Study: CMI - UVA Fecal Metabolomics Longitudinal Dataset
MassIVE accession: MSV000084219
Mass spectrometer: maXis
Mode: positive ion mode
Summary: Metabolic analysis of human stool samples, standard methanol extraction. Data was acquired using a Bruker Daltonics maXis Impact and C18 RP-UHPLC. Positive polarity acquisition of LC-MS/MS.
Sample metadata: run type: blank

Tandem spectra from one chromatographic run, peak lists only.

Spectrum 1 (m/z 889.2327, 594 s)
91.054 9
149.045 52
167.054 34
221.087 27
225.044 38
239.096 66
240.099 8
267.000 12
267.998 12
281.055 20
283.033 9
285.009 14
299.064 48
300.066 13
341.016 16
344.988 14
355.071 100
356.070 26
357.067 15
359.034 61
360.027 10
400.985 14
418.996 9
429.089 92
430.091 33
431.094 14
447.094 9
489.060 14

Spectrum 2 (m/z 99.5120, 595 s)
79.000 6
88.004 15
89.002 24
97.009 100
98.006 21

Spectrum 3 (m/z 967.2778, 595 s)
147.065 16
149.046 21
167.056 13
221.082 15
223.064 26
225.045 47
239.098 29
250.968 12
267.000 32
281.053 16
285.011 52
299.062 58
300.062 23
341.015 17
355.071 86
356.073 32
357.066 19
359.029 24
360.022 16
371.105 100
372.104 44
373.099 20
429.091 60
430.089 46
445.125 50
446.115 19
447.124 15
503.114 21

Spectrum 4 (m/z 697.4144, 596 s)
118.969 4
165.100 3
171.059 4
187.146 3
190.904 17
192.907 4
215.155 4
239.100 3
257.137 5
268.969 3
299.314 6
300.053 3
323.151 3
331.115 5
358.810 3
359.163 8
365.154 4
388.746 3
447.249 3
463.290 6
497.369 4
537.243 5
609.334 4
694.479 4
694.514 4
694.966 4
695.222 6
697.414 100

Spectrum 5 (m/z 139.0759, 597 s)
79.020 6
80.942 11
82.943 6
85.025 5
116.974 11
117.963 6
121.040 7
139.077 100

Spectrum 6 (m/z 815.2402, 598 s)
81.031 52
99.080 54
175.133 49
186.127 55
206.140 46
215.147 100
267.181 40
273.187 36
313.202 40
351.230 36
371.247 41
409.262 86
409.767 37
438.292 85
447.296 41
467.305 51
496.313 36
497.336 29
505.334 31
525.347 47
525.852 92
553.349 27
554.363 34
583.391 64
671.448 32
679.453 31
756.491 29
795.534 45

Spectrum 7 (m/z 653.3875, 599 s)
87.042 4
138.904 5
155.036 4
183.065 4
190.909 4
198.869 4
221.118 4
230.119 6
264.270 23
265.181 4
274.887 6
288.144 4
289.179 4
293.186 4
319.193 4
325.784 4
333.152 4
337.111 29
339.117 8
446.187 4
479.299 4
518.872 4
632.630 15
633.627 4
650.408 5
651.438 13
651.694 8
653.387 100
